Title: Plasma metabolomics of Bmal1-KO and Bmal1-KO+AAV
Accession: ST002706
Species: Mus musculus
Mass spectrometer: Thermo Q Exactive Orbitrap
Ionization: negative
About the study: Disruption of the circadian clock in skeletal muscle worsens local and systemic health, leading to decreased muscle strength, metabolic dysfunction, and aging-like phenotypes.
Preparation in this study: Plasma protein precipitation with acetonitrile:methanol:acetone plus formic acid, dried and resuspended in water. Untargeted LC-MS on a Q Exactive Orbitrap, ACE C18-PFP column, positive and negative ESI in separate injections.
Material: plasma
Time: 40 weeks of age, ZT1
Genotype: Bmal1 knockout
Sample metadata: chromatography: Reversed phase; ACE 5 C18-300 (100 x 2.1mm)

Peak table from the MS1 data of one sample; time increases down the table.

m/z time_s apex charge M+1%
696.565 43 2.3e5 - -
814.479 43 1.9e5 - -
526.682 43 1.8e5 - -
812.483 43 1.8e5 - -
698.560 43 1.4e5 - -
666.605 43 1.4e5 - -
128.892 43 1.3e5 - -
594.625 43 7.1e5 - -
538.663 43 5.9e5 - -
138.921 43 5.9e5 - -
536.666 43 5.4e5 - -
140.918 43 4.5e5 - -
130.984 43 4.2e5 - -
574.614 43 4.2e5 - -
508.666 43 3.7e5 - -
830.453 43 3.2e5 - -
408.769 43 2.6e5 - -
656.579 43 2.4e5 - -
592.628 43 2.4e5 - -
672.551 43 2.1e5 - -
424.744 43 1.8e5 - -
844.428 43 1.7e5 - -
730.511 43 1.5e5 - -
392.749 43 7.6e5 - -
514.657 43 6.5e5 - -
628.576 43 4.7e5 - -
792.425 43 4.6e5 - -
796.418 43 4.6e5 - -
566.624 43 3.9e5 - -
646.550 43 3.8e5 - -
556.596 43 3.5e5 - -
654.581 43 3.5e5 - -
838.395 43 3.4e5 - -
822.422 43 3.4e5 - -
630.575 43 3.2e5 - -
554.638 43 3.1e5 - -
458.696 43 2.9e5 - -
688.532 43 2.5e5 - -
680.499 43 2.1e5 - -
790.428 43 1.9e5 - -
714.536 43 1.7e5 - -
832.451 43 1.6e5 - -
130.889 43 1.6e5 - -
655.516 43 1.4e5 - -
820.428 44 5.6e5 - -
590.588 44 4.7e5 - -
620.544 44 4.0e5 - -
582.557 44 3.9e5 - -
566.582 44 3.3e5 - -
614.595 44 3.3e5 - -
474.670 44 2.8e5 - -
802.457 44 2.7e5 - -
712.541 44 2.5e5 - -
854.371 44 2.4e5 - -
622.539 44 2.1e5 - -
720.481 44 2.1e5 - -
592.584 44 1.7e5 - -
878.380 44 1.6e5 - -
649.522 44 1.6e5 - -
277.836 44 1.5e5 - -
631.548 44 1.5e5 - -
508.624 44 1.3e5 - -
542.655 44 9.7e4 - -
594.536 44 7.9e5 - -
530.632 44 7.0e5 - -
156.877 44 6.8e5 - -
826.366 44 6.3e5 - -
618.546 44 5.4e5 - -
596.532 44 4.9e5 - -
290.766 44 4.0e5 - -
426.694 44 3.6e5 - -
542.612 44 3.6e5 - -
836.399 44 3.5e5 - -
686.537 44 2.9e5 - -
662.523 44 2.9e5 - -
524.641 44 2.8e5 - -
532.629 44 2.7e5 - -
702.510 44 2.7e5 - -
482.657 44 2.7e5 - -
704.508 44 2.6e5 - -
516.654 44 2.6e5 - -
718.485 44 1.8e5 - -
244.787 44 1.8e5 - -
480.616 44 1.7e5 - -
490.645 44 1.6e5 - -
648.544 44 1.6e5 - -
868.354 44 1.6e5 - -
607.586 44 1.6e5 - -
492.595 44 1.5e5 - -
216.833 44 1.4e5 - -
550.643 44 1.3e5 - -
610.556 44 1.3e5 - -
530.589 44 1.2e5 - -
665.498 44 1.1e5 - -
302.746 44 7.9e5 - -
466.682 44 6.9e5 - -
298.751 44 6.5e5 - -
604.566 44 6.2e5 - -
590.541 44 6.1e5 - -
476.621 44 5.8e5 - -
398.740 44 5.6e5 - -
598.620 44 5.6e5 - -
484.653 44 5.5e5 - -
358.707 44 5.0e5 - -
600.569 44 5.0e5 - -
644.552 44 4.5e5 1 30
360.704 44 4.3e5 - -
416.666 44 4.2e5 - -
414.715 44 4.2e5 - -
818.431 44 3.9e5 - -
304.743 44 3.6e5 - -
488.648 44 3.4e5 - -
428.692 44 3.4e5 - -
370.733 44 3.3e5 - -
834.401 44 3.1e5 - -
582.599 44 3.0e5 - -
546.606 44 2.6e5 - -
642.554 44 2.5e5 - -
534.669 44 2.5e5 - -
626.579 44 2.5e5 - -
600.617 44 2.5e5 - -
610.511 44 2.3e5 - -
366.738 44 2.3e5 - -
430.689 44 2.0e5 - -
472.627 44 1.9e5 - -
612.508 44 1.9e5 - -
598.572 44 1.6e5 - -
400.737 44 1.2e5 - -
372.730 44 1.2e5 - -
602.568 44 7.5e5 - -
408.723 44 5.7e5 - -
486.651 44 5.6e5 - -
612.597 44 5.0e5 - -
544.609 44 4.2e5 - -
356.756 44 3.9e5 - -
610.599 44 3.6e5 - -
660.526 44 3.3e5 - -
606.561 44 3.3e5 - -
842.343 44 3.1e5 - -
312.775 44 3.0e5 - -
242.790 44 2.8e5 - -
670.557 44 2.4e5 - -
846.428 44 2.2e5 - -
142.012 44 2.1e5 - -
848.429 44 1.8e5 - -
846.338 44 1.4e5 - -
342.778 44 1.4e5 - -
540.616 44 1.2e5 - -
606.515 44 1.1e5 - -
250.822 44 9.4e4 - -
420.749 44 7.4e5 - -
298.797 44 5.6e5 - -
476.711 44 4.8e5 - -
422.746 44 4.7e5 - -
172.023 44 4.7e5 - -
418.752 44 4.4e5 - -
308.780 44 4.2e5 - -
368.736 44 3.9e5 - -
540.660 44 3.8e5 - -
852.374 44 2.6e5 - -
552.641 44 2.4e5 - -
608.512 44 2.3e5 - -
424.698 44 2.0e5 - -
240.793 44 2.0e5 - -
588.545 44 1.9e5 - -
598.530 44 1.7e5 - -
492.685 44 1.6e5 - -
658.524 44 1.5e5 - -
492.731 44 1.4e5 - -
556.635 44 1.4e5 - -
728.515 44 1.2e5 - -
310.777 45 5.9e5 - -
238.842 45 5.6e5 - -
306.829 45 5.0e5 - -
161.994 45 3.7e5 - -
494.682 45 3.0e5 - -
496.679 45 2.9e5 - -
620.628 45 2.6e5 - -
436.724 45 2.3e5 - -
378.765 45 2.3e5 - -
498.766 45 2.2e5 - -
320.806 45 2.2e5 - -
438.721 45 1.9e5 - -
838.483 45 1.7e5 - -
498.676 45 1.7e5 - -
856.374 45 1.5e5 - -
434.726 45 1.4e5 - -
600.705 45 1.0e5 - -
120.928 45 4.3e5 - -
364.877 45 2.6e5 - -
376.767 45 1.9e5 - -
366.875 45 1.7e5 - -
564.667 45 1.6e5 - -
318.809 45 1.5e5 - -
680.586 45 1.4e5 - -
128.960 45 5.0e5 - -
156.028 45 4.4e5 - -
125.024 45 7.7e5 - -
85.029 45 7.3e5 - -
213.049 45 5.2e5 - -
